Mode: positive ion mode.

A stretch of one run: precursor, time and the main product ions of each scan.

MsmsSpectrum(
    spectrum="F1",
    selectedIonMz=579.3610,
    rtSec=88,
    mzs=[91.060, 94.073, 108.086, 109.070, 117.078, 119.089, 129.073, 131.094, 135.049, 136.082, 136.118, 141.074, 143.093, 145.106, 146.106, 147.123, 155.092, 158.105, 159.117, 164.113, 181.111, 182.123, 195.127, 197.135, 199.153, 207.123, 208.126, 221.139, 223.154, 239.144, 248.155, 251.157, 256.149, 267.148, 367.163, 430.247],
    intensities=[29, 32, 52, 45, 51, 72, 40, 52, 89, 42, 89, 31, 45, 71, 31, 49, 28, 32, 52, 35, 38, 100, 32, 69, 35, 67, 30, 46, 30, 30, 38, 44, 34, 39, 42, 31]
)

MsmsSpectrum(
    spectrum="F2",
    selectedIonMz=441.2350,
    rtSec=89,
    mzs=[78.985, 79.054, 91.061, 105.074, 107.052, 117.077, 120.084, 120.998, 130.074, 133.069, 135.084, 141.078, 142.068, 149.066, 154.162, 155.097, 158.081, 161.100, 165.059, 183.126, 185.079, 193.039, 211.047, 229.106, 234.200, 237.024, 249.169, 259.099, 275.105, 275.135, 276.102, 277.112, 329.181, 380.239, 423.228, 441.234],
    intensities=[7, 5, 11, 28, 8, 9, 13, 6, 7, 15, 6, 5, 7, 5, 5, 8, 5, 6, 7, 5, 5, 18, 9, 5, 6, 7, 6, 5, 14, 11, 5, 6, 7, 7, 6, 100]
)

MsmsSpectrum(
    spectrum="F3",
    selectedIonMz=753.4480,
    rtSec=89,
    mzs=[70.069, 84.049, 86.100, 91.056, 98.987, 102.060, 115.091, 119.055, 124.116, 129.073, 136.081, 137.081, 169.141, 183.123, 198.132, 203.112, 226.126, 227.127, 231.107, 243.121, 246.130, 247.120, 249.168, 250.172, 264.146, 265.124, 268.273, 274.131, 344.172, 389.197, 407.214, 474.185, 497.253, 507.255, 523.268, 620.327],
    intensities=[36, 40, 19, 16, 14, 34, 98, 7, 16, 7, 100, 10, 8, 7, 15, 10, 89, 11, 13, 9, 7, 16, 38, 8, 14, 7, 26, 8, 7, 19, 9, 8, 10, 7, 12, 17]
)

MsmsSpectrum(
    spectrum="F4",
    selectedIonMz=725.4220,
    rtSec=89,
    mzs=[70.069, 91.058, 105.073, 119.090, 122.066, 131.090, 133.105, 135.086, 136.080, 136.118, 143.092, 145.107, 155.090, 157.107, 159.123, 160.082, 162.097, 164.113, 169.108, 171.123, 174.098, 181.111, 182.124, 183.124, 184.140, 198.229, 209.138, 211.154, 223.156, 225.172, 233.142, 234.121, 251.151, 253.167, 260.137, 451.310],
    intensities=[19, 10, 12, 16, 14, 13, 11, 16, 21, 22, 22, 24, 11, 17, 11, 11, 10, 11, 12, 13, 13, 11, 100, 21, 20, 11, 19, 13, 18, 17, 11, 26, 30, 37, 18, 15]
)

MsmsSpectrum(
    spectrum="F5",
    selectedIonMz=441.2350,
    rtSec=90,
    mzs=[91.058, 95.095, 105.074, 106.077, 107.052, 112.051, 117.072, 120.998, 130.074, 131.054, 131.092, 133.069, 135.090, 136.085, 145.083, 163.083, 169.105, 173.102, 182.019, 183.016, 185.081, 193.042, 200.088, 213.095, 233.122, 246.127, 259.100, 262.135, 275.099, 275.138, 277.108, 329.185, 330.184, 423.221, 424.223, 441.238],
    intensities=[9, 9, 73, 8, 11, 6, 13, 9, 8, 8, 11, 28, 7, 6, 9, 14, 7, 16, 6, 7, 10, 7, 13, 7, 7, 9, 7, 12, 9, 11, 12, 14, 8, 11, 11, 100]
)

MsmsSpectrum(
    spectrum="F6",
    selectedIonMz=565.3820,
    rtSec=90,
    mzs=[70.068, 91.058, 105.075, 108.085, 122.064, 136.119, 137.079, 143.092, 145.106, 146.114, 155.088, 156.098, 157.106, 169.109, 171.121, 174.096, 181.104, 182.118, 182.126, 182.135, 185.105, 186.097, 193.113, 197.135, 200.118, 209.143, 211.113, 225.128, 225.171, 234.118, 235.158, 245.138, 253.165, 254.163, 259.117, 383.250],
    intensities=[74, 35, 69, 45, 77, 35, 32, 32, 100, 30, 42, 59, 34, 66, 52, 30, 35, 31, 73, 37, 66, 41, 37, 37, 31, 38, 62, 34, 32, 48, 31, 33, 88, 41, 31, 35]
)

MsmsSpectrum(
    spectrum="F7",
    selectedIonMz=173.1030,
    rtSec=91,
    mzs=[67.059, 77.043, 78.046, 78.991, 86.106, 89.043, 90.043, 91.059, 91.074, 92.060, 104.063, 105.081, 107.050, 115.058, 116.066, 117.077, 119.092, 127.060, 128.066, 129.065, 129.074, 130.068, 130.076, 130.093, 131.056, 133.063, 144.064, 144.088, 145.070, 146.067, 150.052, 156.084, 157.072, 158.070, 158.091, 159.087],
    intensities=[3, 13, 3, 7, 4, 5, 3, 29, 13, 3, 6, 9, 3, 100, 22, 3, 6, 5, 21, 5, 20, 19, 7, 3, 10, 3, 21, 5, 10, 3, 12, 3, 16, 3, 3, 7]
)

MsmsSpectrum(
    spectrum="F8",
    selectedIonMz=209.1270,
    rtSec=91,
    mzs=[77.042, 79.059, 91.059, 92.057, 95.054, 105.076, 107.054, 108.057, 115.059, 135.085, 136.087, 152.070, 153.075, 154.078, 165.074, 178.090, 179.094, 181.100],
    intensities=[11, 3, 3, 1, 9, 2, 100, 6, 1, 13, 1, 2, 4, 1, 2, 2, 1, 1]
)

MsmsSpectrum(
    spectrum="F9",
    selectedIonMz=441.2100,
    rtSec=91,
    mzs=[77.042, 79.059, 91.062, 93.075, 103.055, 105.074, 106.071, 107.056, 109.069, 112.084, 118.042, 119.087, 121.000, 130.074, 133.070, 135.086, 140.119, 145.104, 153.113, 163.083, 173.106, 177.044, 183.021, 193.037, 193.057, 209.128, 211.049, 221.119, 223.048, 233.117, 235.097, 275.132, 277.117, 309.090, 423.241, 425.239],
    intensities=[11, 7, 9, 7, 15, 100, 9, 15, 7, 8, 9, 7, 14, 10, 60, 9, 8, 9, 8, 7, 12, 11, 7, 21, 9, 6, 12, 6, 10, 13, 9, 8, 11, 7, 9, 7]
)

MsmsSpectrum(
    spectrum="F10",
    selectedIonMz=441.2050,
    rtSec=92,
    mzs=[79.061, 91.060, 103.060, 105.075, 107.053, 115.060, 116.074, 117.074, 121.002, 133.070, 134.072, 135.084, 140.111, 145.066, 145.105, 153.077, 157.108, 163.021, 163.080, 185.139, 190.121, 191.099, 193.035, 211.046, 212.059, 233.119, 249.067, 251.119, 261.122, 275.142, 277.120, 291.097, 309.128, 354.153, 405.362, 423.237],
    intensities=[6, 13, 11, 100, 7, 23, 13, 21, 14, 22, 11, 17, 7, 8, 5, 7, 12, 8, 7, 6, 7, 9, 14, 17, 6, 11, 7, 6, 6, 7, 6, 5, 6, 6, 15, 6]
)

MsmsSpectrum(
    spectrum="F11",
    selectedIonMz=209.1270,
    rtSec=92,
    mzs=[77.043, 79.058, 91.059, 95.053, 107.054, 108.057, 115.059, 119.054, 135.087, 152.070, 155.091, 165.078, 179.090],
    intensities=[12, 2, 3, 7, 100, 5, 3, 1, 13, 1, 1, 1, 2]
)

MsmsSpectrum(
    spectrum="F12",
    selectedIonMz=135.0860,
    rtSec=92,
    mzs=[65.042, 77.043, 78.049, 79.025, 79.056, 79.062, 80.027, 80.053, 80.081, 81.062, 89.043, 91.058, 93.069, 94.037, 94.071, 95.058, 96.086, 107.053, 108.051, 108.083, 109.013, 109.075, 115.059, 115.070, 116.071, 117.062, 119.036, 119.056, 120.061, 120.072],
    intensities=[4, 100, 12, 4, 17, 5, 7, 37, 4, 15, 5, 36, 5, 5, 24, 4, 12, 89, 8, 12, 4, 4, 8, 5, 4, 4, 18, 7, 11, 6]
)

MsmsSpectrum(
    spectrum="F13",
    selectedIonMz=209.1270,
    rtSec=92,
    mzs=[77.043, 79.058, 91.059, 95.053, 96.964, 104.958, 107.054, 107.092, 108.057, 115.060, 116.059, 117.055, 117.073, 120.061, 135.085, 154.081, 165.077, 178.080],
    intensities=[11, 3, 5, 7, 1, 1, 100, 1, 4, 1, 1, 1, 2, 2, 14, 1, 2, 1]
)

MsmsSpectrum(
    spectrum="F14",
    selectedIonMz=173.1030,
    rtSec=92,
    mzs=[77.044, 78.991, 79.053, 89.044, 91.060, 91.075, 102.054, 103.051, 103.058, 103.064, 105.077, 115.059, 116.058, 116.071, 117.075, 117.085, 118.083, 125.043, 127.062, 128.069, 130.076, 131.054, 131.085, 139.057, 140.947, 141.081, 142.084, 144.061, 144.085, 145.067, 146.078, 150.051, 153.074, 154.083, 157.071, 158.067],
    intensities=[11, 4, 3, 3, 42, 7, 4, 6, 6, 3, 13, 100, 7, 3, 9, 4, 6, 3, 5, 11, 21, 6, 4, 3, 6, 4, 9, 17, 6, 27, 3, 5, 4, 3, 3, 3]
)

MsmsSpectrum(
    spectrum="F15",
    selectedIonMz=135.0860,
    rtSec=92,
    mzs=[51.030, 62.965, 63.028, 65.044, 77.042, 78.048, 79.057, 80.058, 81.062, 87.026, 89.043, 91.058, 92.030, 92.061, 93.060, 94.068, 95.054, 95.089, 96.053, 96.073, 96.086, 104.061, 105.077, 106.068, 107.056, 109.055, 115.059, 119.039, 119.047, 119.051, 119.090],
    intensities=[4, 5, 4, 4, 100, 5, 8, 22, 4, 4, 4, 33, 4, 5, 4, 6, 4, 6, 6, 4, 4, 6, 6, 4, 66, 5, 5, 7, 4, 8, 6]
)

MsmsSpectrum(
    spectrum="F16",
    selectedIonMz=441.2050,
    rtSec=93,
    mzs=[70.072, 86.103, 91.056, 94.068, 100.114, 103.058, 105.074, 107.056, 115.060, 116.075, 117.074, 119.092, 122.105, 131.091, 132.083, 133.071, 135.085, 136.082, 139.129, 140.113, 145.069, 145.107, 146.069, 177.101, 185.136, 193.042, 201.051, 211.048, 222.954, 223.086, 235.135, 236.156, 238.126, 257.272, 354.318, 441.205],
    intensities=[18, 8, 10, 8, 9, 13, 100, 10, 32, 73, 14, 11, 14, 13, 10, 55, 12, 10, 21, 56, 15, 8, 17, 12, 20, 10, 8, 12, 10, 12, 11, 11, 13, 9, 10, 14]
)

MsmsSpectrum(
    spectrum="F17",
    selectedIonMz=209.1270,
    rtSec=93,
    mzs=[67.058, 75.035, 77.041, 78.040, 79.060, 91.059, 95.054, 105.074, 107.053, 108.058, 115.059, 119.059, 128.061, 129.066, 135.086, 136.090, 140.050, 152.069, 153.073, 154.070, 165.077, 168.092, 178.080, 179.090, 191.065],
    intensities=[1, 1, 16, 1, 3, 4, 10, 1, 100, 6, 2, 2, 2, 2, 14, 2, 3, 2, 2, 1, 3, 1, 1, 2, 1]
)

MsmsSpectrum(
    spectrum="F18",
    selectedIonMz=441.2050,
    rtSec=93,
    mzs=[70.070, 91.057, 93.069, 96.085, 97.099, 103.063, 105.074, 107.055, 109.030, 109.104, 115.062, 116.076, 117.072, 121.002, 130.071, 131.053, 133.069, 134.075, 134.104, 135.083, 140.113, 141.114, 144.085, 147.075, 155.096, 159.106, 185.134, 204.100, 249.022, 271.129, 275.126, 305.163, 354.305, 382.229, 406.378, 423.222],
    intensities=[28, 12, 9, 14, 14, 9, 87, 18, 9, 17, 12, 100, 8, 20, 18, 23, 33, 17, 12, 19, 64, 13, 9, 10, 12, 12, 21, 10, 9, 8, 10, 14, 21, 8, 14, 13]
)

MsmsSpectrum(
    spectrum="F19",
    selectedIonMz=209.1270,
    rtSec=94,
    mzs=[77.046, 78.046, 79.056, 84.962, 86.098, 91.059, 94.068, 95.053, 95.091, 107.054, 107.092, 108.056, 115.056, 119.056, 127.063, 128.067, 129.071, 132.094, 135.086, 135.132, 139.066, 143.080, 153.075, 156.091, 165.035, 165.071, 166.076, 168.086, 169.104, 178.081, 179.091, 181.104, 186.094],
    intensities=[10, 2, 4, 2, 2, 6, 2, 12, 2, 100, 3, 13, 4, 2, 2, 4, 2, 2, 17, 1, 1, 2, 4, 1, 2, 2, 2, 2, 4, 1, 2, 1, 1]
)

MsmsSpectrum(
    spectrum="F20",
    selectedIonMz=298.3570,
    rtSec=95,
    mzs=[71.086, 91.059, 95.090, 107.053, 109.109, 116.060, 117.070, 119.089, 124.104, 128.064, 130.075, 131.069, 136.079, 138.001, 141.077, 142.081, 144.090, 155.094, 156.178, 157.104, 157.184, 158.169, 158.197, 159.196, 181.109, 184.212, 185.092, 185.139, 186.228, 187.232, 192.086, 196.114, 218.124, 255.104, 298.357],
    intensities=[2, 2, 1, 1, 1, 2, 1, 1, 1, 1, 1, 1, 1, 1, 1, 1, 1, 1, 4, 1, 1, 1, 38, 2, 2, 4, 1, 1, 43, 7, 1, 1, 1, 3, 100]
)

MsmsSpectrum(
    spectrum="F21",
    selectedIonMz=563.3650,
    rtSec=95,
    mzs=[81.074, 91.059, 94.071, 105.075, 119.084, 122.063, 129.076, 131.097, 134.102, 136.114, 143.090, 145.101, 146.110, 157.105, 158.106, 160.083, 169.111, 171.120, 181.106, 182.125, 185.128, 207.126, 209.140, 212.116, 214.125, 219.126, 223.152, 225.174, 236.118, 251.145, 254.162, 266.156, 272.136, 283.152, 302.173, 449.281],
    intensities=[41, 51, 34, 38, 87, 100, 83, 35, 41, 60, 43, 60, 35, 36, 36, 42, 73, 61, 48, 89, 31, 52, 100, 51, 30, 32, 48, 32, 30, 31, 37, 42, 36, 31, 31, 37]
)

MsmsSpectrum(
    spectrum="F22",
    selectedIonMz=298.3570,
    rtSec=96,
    mzs=[71.089, 81.068, 85.107, 91.059, 119.085, 124.105, 128.065, 129.078, 130.166, 139.124, 144.082, 156.181, 157.072, 157.184, 158.197, 159.108, 159.196, 165.081, 167.065, 172.084, 181.101, 184.214, 185.216, 186.229, 187.233, 193.113, 198.098, 200.873, 213.124, 241.109, 243.022, 243.132, 298.357],
    intensities=[1, 1, 1, 1, 2, 1, 1, 1, 1, 1, 1, 3, 1, 2, 33, 1, 3, 1, 1, 1, 1, 2, 1, 39, 4, 1, 1, 1, 1, 1, 1, 1, 100]
)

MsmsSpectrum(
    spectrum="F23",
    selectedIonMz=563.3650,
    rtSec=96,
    mzs=[84.051, 105.074, 117.077, 119.089, 122.065, 131.089, 132.091, 136.117, 143.094, 144.093, 145.106, 155.090, 157.109, 158.105, 162.102, 164.113, 167.087, 169.106, 171.120, 181.109, 182.126, 194.112, 195.126, 197.140, 207.124, 208.127, 209.141, 210.133, 212.114, 223.152, 244.141, 251.151, 286.157, 332.209, 432.266, 432.317],
    intensities=[23, 55, 36, 34, 36, 24, 31, 45, 43, 43, 63, 50, 31, 26, 39, 41, 30, 29, 29, 25, 100, 27, 34, 23, 32, 34, 25, 26, 33, 32, 24, 42, 36, 27, 25, 24]
)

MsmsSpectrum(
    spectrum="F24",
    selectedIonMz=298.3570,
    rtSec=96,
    mzs=[71.089, 81.073, 85.105, 91.058, 96.048, 107.091, 108.086, 110.067, 123.106, 128.067, 131.090, 141.076, 150.049, 154.069, 156.093, 156.181, 158.197, 159.203, 170.107, 184.211, 185.081, 186.229, 187.230, 199.147, 215.079, 298.357],
    intensities=[1, 1, 1, 1, 1, 1, 1, 1, 1, 1, 1, 1, 2, 1, 1, 2, 31, 3, 1, 2, 1, 37, 7, 1, 1, 100]
)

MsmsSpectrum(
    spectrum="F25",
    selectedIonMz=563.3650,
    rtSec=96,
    mzs=[70.069, 93.074, 105.075, 108.086, 117.072, 119.089, 122.066, 129.074, 131.090, 133.107, 136.118, 142.080, 143.090, 145.107, 155.093, 157.107, 162.098, 164.116, 167.093, 169.108, 174.097, 179.090, 181.101, 182.121, 183.124, 188.116, 197.100, 199.103, 207.117, 214.118, 219.117, 222.103, 223.154, 224.117, 251.149, 266.170],
    intensities=[32, 35, 55, 30, 30, 41, 35, 66, 50, 30, 41, 53, 59, 46, 32, 39, 44, 31, 31, 61, 44, 27, 35, 90, 40, 55, 29, 27, 33, 26, 33, 39, 100, 26, 37, 29]
)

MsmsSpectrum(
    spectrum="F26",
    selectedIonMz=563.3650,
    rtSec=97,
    mzs=[91.057, 94.070, 105.075, 108.083, 117.074, 119.090, 122.064, 129.077, 131.089, 136.114, 143.091, 144.094, 145.103, 147.125, 155.092, 157.108, 164.106, 169.108, 174.095, 180.098, 181.106, 182.125, 186.103, 188.113, 194.114, 195.118, 210.099, 210.140, 212.117, 214.133, 223.158, 226.132, 234.114, 251.153, 266.158, 286.156],
    intensities=[35, 22, 54, 34, 33, 24, 24, 31, 48, 29, 56, 29, 24, 23, 35, 33, 27, 22, 40, 29, 63, 100, 24, 30, 28, 47, 27, 30, 32, 29, 54, 48, 47, 50, 29, 40]
)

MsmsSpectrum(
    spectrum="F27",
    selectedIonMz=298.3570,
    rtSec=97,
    mzs=[71.086, 77.044, 79.059, 81.074, 82.072, 91.061, 103.057, 105.074, 114.054, 116.057, 117.075, 127.062, 128.065, 138.092, 140.034, 140.079, 141.073, 145.117, 147.088, 156.180, 157.185, 158.196, 159.200, 164.109, 178.084, 179.094, 184.212, 185.069, 185.216, 186.229, 187.232, 189.030, 197.069, 232.059, 256.130, 298.357],
    intensities=[1, 1, 1, 1, 1, 2, 1, 1, 1, 1, 1, 1, 1, 1, 1, 1, 1, 1, 1, 4, 1, 47, 3, 1, 1, 1, 4, 1, 1, 40, 2, 1, 1, 1, 1, 100]
)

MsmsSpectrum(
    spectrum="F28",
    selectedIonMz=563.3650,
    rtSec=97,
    mzs=[91.058, 105.073, 108.089, 119.090, 122.066, 129.076, 131.092, 133.107, 136.117, 143.089, 145.104, 146.102, 157.106, 158.108, 159.124, 160.073, 161.088, 162.098, 169.106, 174.098, 179.091, 181.108, 182.122, 186.099, 188.113, 194.114, 195.125, 202.124, 210.100, 210.144, 223.150, 233.134, 234.115, 251.152, 262.175, 266.161],
    intensities=[28, 43, 31, 46, 36, 40, 53, 31, 64, 57, 67, 29, 52, 41, 28, 30, 45, 29, 72, 37, 51, 43, 100, 31, 45, 30, 47, 25, 30, 28, 38, 28, 30, 54, 26, 31]
)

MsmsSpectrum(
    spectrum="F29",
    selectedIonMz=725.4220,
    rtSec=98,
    mzs=[105.074, 117.074, 119.091, 121.070, 122.066, 131.091, 136.118, 143.090, 145.106, 147.086, 155.092, 156.099, 157.107, 159.123, 160.081, 169.106, 171.122, 174.097, 181.108, 182.123, 183.126, 184.138, 186.099, 197.138, 209.104, 209.138, 223.153, 233.139, 234.118, 251.153, 252.150, 260.137, 268.177, 272.136, 286.150, 432.267],
    intensities=[33, 19, 32, 25, 26, 33, 30, 51, 61, 18, 27, 18, 34, 23, 20, 27, 30, 34, 30, 100, 28, 20, 21, 20, 30, 46, 61, 18, 37, 77, 26, 35, 23, 20, 23, 40]
)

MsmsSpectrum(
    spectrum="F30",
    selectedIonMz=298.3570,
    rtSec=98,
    mzs=[81.075, 91.058, 94.065, 100.048, 104.070, 111.058, 115.054, 117.062, 117.077, 119.089, 121.107, 124.106, 128.071, 130.073, 133.109, 134.063, 136.122, 141.072, 142.065, 143.086, 144.095, 156.183, 158.064, 158.198, 158.957, 159.199, 162.117, 164.091, 168.091, 180.089, 184.211, 186.227, 187.232, 216.052, 258.102, 298.356],
    intensities=[1, 1, 1, 1, 1, 1, 1, 1, 1, 1, 1, 1, 1, 3, 1, 1, 1, 1, 1, 1, 1, 4, 1, 42, 1, 3, 1, 1, 1, 1, 2, 39, 5, 1, 1, 100]
)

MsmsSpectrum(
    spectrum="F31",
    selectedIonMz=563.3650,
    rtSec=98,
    mzs=[91.059, 105.075, 117.073, 119.089, 122.063, 129.076, 131.092, 136.118, 143.087, 145.108, 146.105, 147.126, 157.107, 162.097, 164.113, 169.109, 171.126, 181.101, 182.125, 183.123, 186.099, 188.113, 195.123, 197.136, 198.103, 200.114, 209.138, 212.117, 214.134, 223.154, 234.125, 250.127, 251.150, 252.151, 261.154, 449.299],
    intensities=[30, 50, 21, 18, 29, 23, 44, 47, 37, 53, 19, 22, 29, 28, 29, 60, 21, 21, 100, 21, 20, 28, 48, 40, 20, 29, 21, 41, 19, 38, 19, 19, 29, 21, 19, 19]
)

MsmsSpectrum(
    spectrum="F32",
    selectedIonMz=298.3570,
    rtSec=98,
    mzs=[67.059, 71.084, 79.059, 84.087, 91.059, 105.074, 114.135, 115.057, 117.077, 122.110, 128.063, 129.059, 130.072, 131.062, 141.078, 142.075, 146.066, 155.090, 156.180, 158.197, 159.202, 165.072, 181.115, 183.098, 184.075, 184.213, 186.229, 187.232, 188.117, 197.085, 197.142, 198.132, 207.113, 219.148, 271.101, 298.356],
    intensities=[1, 2, 1, 1, 3, 1, 1, 2, 1, 1, 4, 1, 4, 2, 1, 1, 1, 3, 3, 27, 2, 1, 1, 3, 1, 4, 36, 4, 1, 1, 2, 1, 2, 1, 2, 100]
)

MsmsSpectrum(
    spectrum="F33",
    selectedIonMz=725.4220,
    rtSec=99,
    mzs=[70.069, 91.059, 105.074, 119.090, 121.069, 122.066, 131.090, 136.118, 143.091, 145.106, 155.092, 157.109, 159.120, 160.084, 162.098, 164.112, 169.106, 171.122, 174.097, 181.104, 182.124, 183.124, 186.099, 188.113, 195.124, 209.103, 209.140, 212.115, 214.131, 223.155, 233.138, 234.125, 251.150, 253.167, 260.136, 432.267],
    intensities=[23, 19, 21, 27, 19, 30, 21, 33, 32, 47, 19, 22, 32, 19, 24, 17, 19, 16, 22, 35, 100, 22, 22, 17, 23, 17, 32, 16, 19, 42, 16, 45, 63, 24, 29, 21]
)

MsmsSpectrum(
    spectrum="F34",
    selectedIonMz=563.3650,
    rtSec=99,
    mzs=[70.070, 105.076, 107.090, 117.067, 119.089, 122.065, 129.076, 131.092, 136.116, 142.084, 143.092, 145.105, 155.091, 157.107, 159.122, 160.085, 161.086, 169.108, 180.104, 181.105, 182.118, 183.123, 186.101, 188.114, 193.109, 195.127, 200.106, 208.127, 209.139, 214.128, 223.154, 225.174, 234.124, 252.144, 258.123, 451.311],
    intensities=[21, 21, 30, 44, 36, 45, 21, 22, 43, 24, 34, 46, 42, 29, 31, 30, 28, 33, 27, 54, 100, 33, 40, 34, 33, 23, 22, 35, 26, 60, 35, 23, 42, 27, 27, 24]
)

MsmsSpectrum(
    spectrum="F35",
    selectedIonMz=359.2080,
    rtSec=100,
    mzs=[77.041, 79.058, 91.058, 95.066, 97.081, 98.072, 98.084, 103.058, 104.062, 105.075, 107.054, 108.067, 109.081, 110.086, 119.090, 123.097, 125.076, 131.054, 153.071, 154.075, 155.087, 165.145, 167.086, 168.100, 194.074, 197.111, 199.129, 209.136, 211.152, 212.085, 212.156, 224.162, 245.136, 246.142, 313.204, 359.208],
    intensities=[6, 14, 3, 3, 70, 2, 5, 58, 3, 4, 16, 3, 15, 5, 2, 3, 3, 9, 9, 2, 2, 5, 3, 2, 4, 3, 4, 2, 100, 3, 11, 2, 27, 4, 2, 95]
)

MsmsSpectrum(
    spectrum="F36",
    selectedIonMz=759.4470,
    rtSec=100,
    mzs=[70.069, 84.048, 86.102, 91.059, 101.074, 102.058, 115.091, 119.054, 136.082, 137.084, 139.127, 140.112, 157.107, 167.123, 168.110, 169.107, 181.106, 182.123, 185.135, 186.136, 195.122, 198.132, 202.090, 214.112, 226.127, 227.121, 233.137, 246.137, 247.115, 249.169, 261.132, 264.139, 296.171, 534.407, 620.326, 715.458],
    intensities=[14, 8, 5, 3, 3, 5, 15, 4, 32, 2, 2, 40, 2, 3, 3, 3, 2, 3, 100, 9, 2, 4, 2, 2, 15, 2, 4, 2, 5, 3, 3, 2, 7, 12, 3, 2]
)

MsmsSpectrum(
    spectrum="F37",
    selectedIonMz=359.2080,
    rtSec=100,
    mzs=[77.042, 79.058, 80.060, 91.058, 93.074, 95.064, 97.080, 98.084, 103.058, 104.061, 105.073, 107.054, 109.080, 110.087, 121.069, 123.097, 125.076, 131.054, 136.065, 136.114, 153.072, 154.080, 165.143, 167.089, 168.096, 194.076, 197.113, 199.129, 211.151, 212.091, 212.154, 223.151, 245.137, 246.140, 313.201, 359.207],
    intensities=[7, 11, 1, 4, 2, 5, 65, 3, 52, 3, 4, 18, 12, 5, 1, 2, 2, 7, 1, 2, 9, 4, 5, 2, 2, 3, 2, 3, 100, 2, 9, 1, 22, 3, 4, 85]
)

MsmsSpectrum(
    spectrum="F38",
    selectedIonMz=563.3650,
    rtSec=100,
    mzs=[70.068, 91.058, 117.075, 119.089, 122.066, 131.090, 133.109, 136.118, 141.076, 143.091, 144.100, 145.105, 155.092, 157.107, 159.122, 160.082, 161.094, 164.115, 169.107, 171.116, 174.098, 181.112, 182.123, 183.122, 192.100, 194.113, 200.115, 209.139, 211.155, 212.115, 223.154, 234.116, 240.149, 251.151, 253.165, 288.167],
    intensities=[41, 63, 48, 50, 57, 79, 30, 52, 42, 62, 36, 56, 60, 38, 36, 50, 32, 49, 63, 36, 55, 54, 100, 47, 34, 33, 42, 42, 32, 37, 36, 31, 42, 38, 35, 35]
)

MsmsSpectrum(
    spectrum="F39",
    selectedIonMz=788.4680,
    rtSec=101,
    mzs=[70.069, 84.049, 86.101, 91.058, 101.074, 102.060, 115.091, 119.055, 136.080, 136.113, 140.113, 141.116, 154.126, 167.124, 183.118, 185.135, 186.140, 198.129, 199.154, 202.093, 226.127, 231.110, 233.135, 246.137, 247.113, 249.168, 296.168, 297.166, 338.181, 344.167, 389.197, 403.104, 523.277, 564.412, 620.327, 745.502],
    intensities=[15, 14, 5, 6, 3, 5, 27, 3, 31, 3, 44, 5, 6, 4, 2, 100, 6, 11, 7, 3, 34, 3, 5, 6, 5, 7, 12, 3, 3, 5, 4, 3, 4, 6, 6, 5]
)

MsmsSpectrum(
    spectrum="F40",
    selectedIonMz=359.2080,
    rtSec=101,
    mzs=[77.042, 79.059, 91.060, 95.065, 97.080, 98.083, 103.059, 104.062, 105.073, 107.054, 109.081, 110.087, 121.073, 123.097, 125.077, 131.054, 132.058, 153.072, 154.078, 165.144, 167.091, 168.093, 194.076, 197.114, 199.128, 211.151, 212.085, 212.154, 213.157, 223.153, 245.136, 246.139, 268.146, 271.153, 313.203, 359.207],
    intensities=[5, 10, 1, 4, 66, 3, 57, 3, 4, 17, 15, 6, 2, 3, 2, 9, 2, 10, 3, 3, 2, 2, 2, 2, 3, 100, 2, 11, 2, 2, 23, 4, 2, 2, 4, 86]
)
